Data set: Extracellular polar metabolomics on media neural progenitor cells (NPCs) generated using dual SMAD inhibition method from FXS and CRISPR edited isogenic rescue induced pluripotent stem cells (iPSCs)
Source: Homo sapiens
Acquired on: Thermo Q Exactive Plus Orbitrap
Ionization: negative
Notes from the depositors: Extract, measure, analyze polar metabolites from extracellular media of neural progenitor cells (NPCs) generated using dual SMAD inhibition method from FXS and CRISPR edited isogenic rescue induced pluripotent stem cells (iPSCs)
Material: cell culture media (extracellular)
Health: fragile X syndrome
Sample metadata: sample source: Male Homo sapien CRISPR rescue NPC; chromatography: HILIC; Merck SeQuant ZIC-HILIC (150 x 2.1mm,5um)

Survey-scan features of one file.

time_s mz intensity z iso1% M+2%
226 345.126 1.2e5 1 19 -
226 144.065 1.2e5 - - -
226 84.027 1.2e5 - - -
226 94.040 1.0e5 - - -
226 164.034 9.0e4 - - -
226 154.086 6.8e4 - - -
227 136.039 1.1e5 - - -
227 156.011 9.2e4 - - -
227 174.961 7.3e4 - - -
227 305.081 6.2e4 - - -
229 238.021 1.4e5 - - -
229 127.002 8.6e4 - - -
230 127.039 1.4e5 - - -
230 103.998 9.5e4 - - -
230 126.952 6.8e4 - - -
230 156.066 6.8e4 - - -
230 140.071 6.1e4 - - -
232 163.112 3.2e5 - - -
232 257.078 1.7e5 1 8 -
232 205.159 1.5e5 - - -
232 255.089 1.5e5 - - -
232 84.019 1.3e5 - - -
232 104.024 1.3e5 - - -
232 152.034 1.1e5 - - -
232 95.060 1.1e5 - - -
232 180.077 1.0e5 - - -
232 132.038 1.0e5 - - -
232 219.088 9.9e4 - - -
232 164.065 6.8e4 - - -
232 293.055 7.3e4 - - -
235 215.057 6.7e4 - - -
236 311.169 8.5e5 - - -
236 79.956 2.2e5 - - -
236 326.188 2.0e5 - - -
236 148.014 1.8e5 - - -
236 179.034 8.2e4 - - -
236 139.974 7.5e4 - - -
236 327.180 6.5e4 - - -
237 131.034 8.3e5 - - -
239 114.935 1.5e5 - - -
